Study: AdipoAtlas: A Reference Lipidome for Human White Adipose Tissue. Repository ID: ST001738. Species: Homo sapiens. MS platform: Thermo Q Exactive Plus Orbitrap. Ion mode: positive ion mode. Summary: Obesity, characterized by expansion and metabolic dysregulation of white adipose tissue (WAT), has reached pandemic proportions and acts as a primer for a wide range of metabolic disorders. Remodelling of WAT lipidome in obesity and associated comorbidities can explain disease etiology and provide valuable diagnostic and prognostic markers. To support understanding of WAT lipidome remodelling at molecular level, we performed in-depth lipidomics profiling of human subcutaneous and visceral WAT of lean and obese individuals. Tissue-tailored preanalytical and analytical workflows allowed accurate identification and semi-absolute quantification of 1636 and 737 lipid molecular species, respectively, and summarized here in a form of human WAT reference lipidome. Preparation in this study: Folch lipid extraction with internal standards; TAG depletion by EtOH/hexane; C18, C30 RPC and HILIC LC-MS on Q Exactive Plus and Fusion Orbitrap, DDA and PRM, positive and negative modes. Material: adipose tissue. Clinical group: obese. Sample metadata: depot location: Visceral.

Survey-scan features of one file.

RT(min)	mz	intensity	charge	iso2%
7.81	739.572	3.8e5	1	-
7.81	414.780	2.2e5	2	-
7.81	704.610	2.1e5	-	-
7.82	715.575	6.4e5	1	-
7.82	214.095	4.1e5	-	-
7.82	736.564	2.4e5	2	-
7.82	843.731	2.0e5	-	-
7.83	363.163	6.0e5	1	-
7.83	448.342	2.2e5	-	-
7.83	386.238	1.9e5	-	-
7.83	603.394	1.8e5	-	-
7.84	214.084	5.5e5	-	-
7.84	341.181	5.0e5	-	-
7.84	379.137	1.9e5	-	-
7.85	703.549	6.9e5	-	-
7.85	731.535	6.0e5	1	-
7.85	723.553	3.4e5	-	-
7.85	184.071	2.9e5	-	-
7.85	763.550	2.5e5	-	-
7.85	477.806	1.9e5	2	-
7.85	371.766	1.5e6	2	-
7.85	721.540	3.9e5	-	-
7.85	715.060	2.6e5	1	-
7.85	185.077	2.2e5	-	-
7.86	400.764	8.1e5	2	-
7.86	383.789	7.3e5	2	-
7.86	801.543	4.8e5	1	-
7.86	401.762	3.3e5	-	-
7.86	573.708	2.5e5	-	-
7.86	704.537	2.3e5	-	-
7.87	391.778	2.3e6	2	-
7.87	722.548	1.8e6	2	-
7.87	723.539	1.4e6	1	-
7.87	741.530	1.1e6	1	-
7.87	175.891	7.0e5	2	-
7.87	370.257	7.0e5	2	-
7.87	1073.832	4.2e5	2	-
7.87	176.142	3.0e5	-	-
7.87	724.054	3.0e5	1	-
7.87	819.515	2.4e5	1	35
